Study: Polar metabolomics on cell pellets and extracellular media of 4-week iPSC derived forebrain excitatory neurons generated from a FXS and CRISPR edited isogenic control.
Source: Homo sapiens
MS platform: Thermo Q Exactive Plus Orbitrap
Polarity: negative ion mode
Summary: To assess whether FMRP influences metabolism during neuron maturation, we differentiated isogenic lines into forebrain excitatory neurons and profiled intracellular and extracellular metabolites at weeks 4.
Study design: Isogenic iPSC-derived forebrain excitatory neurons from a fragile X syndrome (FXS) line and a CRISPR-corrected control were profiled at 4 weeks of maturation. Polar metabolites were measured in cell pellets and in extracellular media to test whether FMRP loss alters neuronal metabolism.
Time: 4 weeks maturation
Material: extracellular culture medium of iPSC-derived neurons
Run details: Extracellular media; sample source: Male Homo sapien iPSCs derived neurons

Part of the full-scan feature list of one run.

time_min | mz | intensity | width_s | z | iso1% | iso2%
8.16 | 292.059 | 1.1e5 | 6 | - | - | -
8.16 | 627.222 | 9.9e4 | 10 | 1 | 40 | 18
8.16 | 356.150 | 9.1e4 | 16 | - | - | -
8.16 | 276.064 | 8.6e4 | 7 | - | - | -
8.16 | 502.121 | 8.6e4 | 10 | 1 | 25 | -
8.16 | 296.013 | 9.9e4 | 9 | - | - | -
8.18 | 146.058 | 4.2e5 | 11 | - | - | -
8.18 | 481.165 | 4.1e5 | 10 | 1 | 18 | -
8.18 | 99.007 | 9.3e4 | 10 | - | - | -
8.21 | 145.066 | 2.7e5 | 13 | - | - | -
8.21 | 329.087 | 1.6e5 | 11 | - | - | -
8.21 | 335.095 | 1.5e5 | 18 | 1 | 8 | -
8.21 | 266.088 | 1.5e5 | 10 | - | - | -
8.21 | 145.004 | 1.0e5 | 7 | - | - | -
8.21 | 171.030 | 8.8e4 | 7 | - | - | -
8.23 | 117.020 | 3.3e5 | 9 | - | - | -
8.23 | 535.152 | 1.3e5 | 10 | 1 | 19 | -
8.23 | 154.086 | 8.9e4 | 20 | - | - | -
8.23 | 467.149 | 8.5e4 | 10 | - | - | -
8.25 | 123.066 | 1.2e5 | 37 | - | - | -
8.25 | 92.013 | 1.1e5 | 9 | - | - | -
8.25 | 156.041 | 1.0e5 | 13 | - | - | -
8.25 | 122.054 | 9.9e4 | 10 | - | - | -
8.25 | 216.052 | 9.9e4 | 11 | - | - | -
8.25 | 254.080 | 9.2e4 | 6 | - | - | -
8.28 | 299.097 | 4.6e5 | 10 | - | - | -
8.28 | 195.067 | 1.2e5 | 23 | - | - | -
8.28 | 215.057 | 1.0e5 | 13 | - | - | -
8.28 | 509.161 | 9.5e4 | 10 | 1 | 22 | -
8.28 | 404.105 | 2.8e5 | 13 | 1 | 14 | 5
8.30 | 113.034 | 7.7e5 | 16 | - | - | -
8.30 | 188.056 | 7.0e5 | 16 | - | - | -
8.30 | 473.163 | 6.7e5 | 9 | 1 | 19 | 4
8.30 | 117.019 | 4.3e5 | 4 | - | - | -
8.30 | 76.987 | 2.4e5 | 10 | - | - | -
8.30 | 132.039 | 2.3e5 | 34 | - | - | -
8.30 | 377.086 | 2.1e5 | 13 | 1 | 18 | 32
8.30 | 149.082 | 1.7e5 | 9 | - | - | -
8.30 | 146.046 | 1.5e5 | 13 | - | - | -
8.30 | 121.003 | 1.2e5 | 9 | - | - | -
